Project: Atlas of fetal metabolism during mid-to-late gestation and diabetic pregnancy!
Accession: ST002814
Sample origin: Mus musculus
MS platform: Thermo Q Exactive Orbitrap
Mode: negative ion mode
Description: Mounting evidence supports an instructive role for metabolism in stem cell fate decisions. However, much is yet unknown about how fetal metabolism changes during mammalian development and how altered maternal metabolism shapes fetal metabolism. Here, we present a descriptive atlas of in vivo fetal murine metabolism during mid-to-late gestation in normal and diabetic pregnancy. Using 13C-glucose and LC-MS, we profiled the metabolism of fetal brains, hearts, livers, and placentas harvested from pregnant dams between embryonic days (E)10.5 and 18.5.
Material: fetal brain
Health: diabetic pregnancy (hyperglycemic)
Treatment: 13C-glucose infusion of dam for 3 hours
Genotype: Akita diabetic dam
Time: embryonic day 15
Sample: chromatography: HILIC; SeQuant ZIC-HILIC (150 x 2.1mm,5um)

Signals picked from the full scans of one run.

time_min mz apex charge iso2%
3.16 218.0155 1.9e4 - -
3.16 207.0640 1.6e4 - -
3.16 168.0644 1.5e4 - -
3.16 103.0129 1.3e4 - -
3.16 328.1528 1.2e4 - -
3.21 218.0673 8.7e4 - -
3.21 182.9540 8.2e4 - -
3.21 215.0652 7.0e4 - -
3.21 218.0925 6.7e4 - -
3.21 259.0122 5.3e4 - -
3.21 184.9509 2.7e4 - -
3.21 136.9893 2.4e4 - -
3.21 388.1333 2.2e4 - -
3.21 261.0417 1.9e4 - -
3.21 186.0383 1.9e4 - -
3.21 325.1049 1.6e4 - -
3.21 328.2467 1.6e4 - -
3.27 281.0968 2.5e5 - -
3.27 322.0744 1.1e5 - -
3.27 163.0161 1.0e5 - -
3.27 198.9521 6.1e4 - -
3.27 379.1691 6.0e4 - -
3.27 146.0800 5.1e4 - -
3.27 321.0782 2.9e4 - -
3.27 220.9340 2.6e4 - -
3.27 194.9039 2.5e4 - -
3.27 179.0329 2.0e4 - -
3.27 136.0053 2.0e4 - -
3.27 86.0228 1.7e4 - -
3.27 237.0531 1.6e4 - -
3.27 71.0480 1.5e4 - -
3.27 307.1640 1.5e4 - -
3.27 139.0128 1.3e4 - -
3.27 177.0900 1.3e4 - -
3.32 262.0652 6.5e4 - -
3.32 445.1963 3.4e4 - -
3.32 219.0991 3.1e4 - -
3.32 298.9111 3.0e4 - -
3.32 149.0447 2.8e4 - -
3.32 208.0265 2.4e4 - -
